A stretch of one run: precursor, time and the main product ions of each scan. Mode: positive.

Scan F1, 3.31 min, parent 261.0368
m/e | INTENSITY
95.0871 | 333
95.0933 | 375
95.0995 | 208
97.9447 | 243
97.9510 | 270
97.9573 | 354
97.9635 | 416
97.9698 | 333
100.9594 | 486
100.9658 | 999
100.9722 | 958
100.9785 | 486
105.0718 | 291
105.0783 | 395
105.0848 | 243
117.9292 | 278
117.9361 | 312
118.9383 | 284
118.9452 | 284
128.9410 | 243
128.9482 | 270
136.9513 | 395
136.9588 | 451
136.9662 | 264
141.9536 | 298
141.9612 | 389
141.9687 | 229
145.0347 | 284
145.0424 | 458
145.0500 | 333
146.0231 | 229
146.0308 | 208
171.0243 | 229
177.1327 | 201
201.0858 | 284
201.0948 | 236

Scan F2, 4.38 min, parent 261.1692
m/e | INTENSITY
97.9572 | 432
97.9635 | 999
97.9698 | 999
97.9761 | 423
97.9887 | 254
97.9950 | 254
98.9719 | 254
100.9211 | 356
100.9275 | 432
100.9339 | 229
100.9594 | 262
100.9658 | 271
107.0799 | 271
107.0865 | 245
113.9764 | 237
113.9832 | 262
114.9821 | 203
114.9889 | 279
118.9313 | 279
118.9383 | 466
118.9452 | 483
118.9521 | 550
118.9590 | 533
118.9660 | 356
120.0630 | 203
128.0627 | 245
128.9338 | 220
131.0118 | 296
131.0191 | 288
136.0683 | 245
136.0757 | 262
136.9439 | 237
141.9536 | 220
141.9612 | 271
181.0764 | 271
181.0849 | 203

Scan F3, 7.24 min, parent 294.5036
m/e | INTENSITY
97.9572 | 272
97.9635 | 245
109.1004 | 280
119.0144 | 245
119.0214 | 342
119.0283 | 342
119.0837 | 315
119.0907 | 280
120.0282 | 403
120.0351 | 946
120.0421 | 999
120.0490 | 447
123.0317 | 272
123.0388 | 298
123.9634 | 263
126.9367 | 254
126.9439 | 254
129.9888 | 307
129.9960 | 272
137.9714 | 289
146.0154 | 245
146.0231 | 315
147.1072 | 272
158.0734 | 254
159.0971 | 324
159.1051 | 245
159.9875 | 245
161.0819 | 298
165.0558 | 289
178.0382 | 368
178.0467 | 447
180.0608 | 254
181.9062 | 298
181.9148 | 342
191.0027 | 254
216.9680 | 254

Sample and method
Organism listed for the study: Fungi
Mass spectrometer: micrOTOF
Preparation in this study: Crude extracts of fungal pure cultures analysed by UPLC-HR-ESI-MS/MS on a micrOTOF instrument.
Run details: setting: root endosphere of plants, Europe; material: crude extract of pure culture; method: UPLC-HR-ESI-MS/MS micrOTOF
Title: Metabolomics-based chemotaxonomy of root endophytic fungi - UPLC-HR-ESI-MS/MS dataset
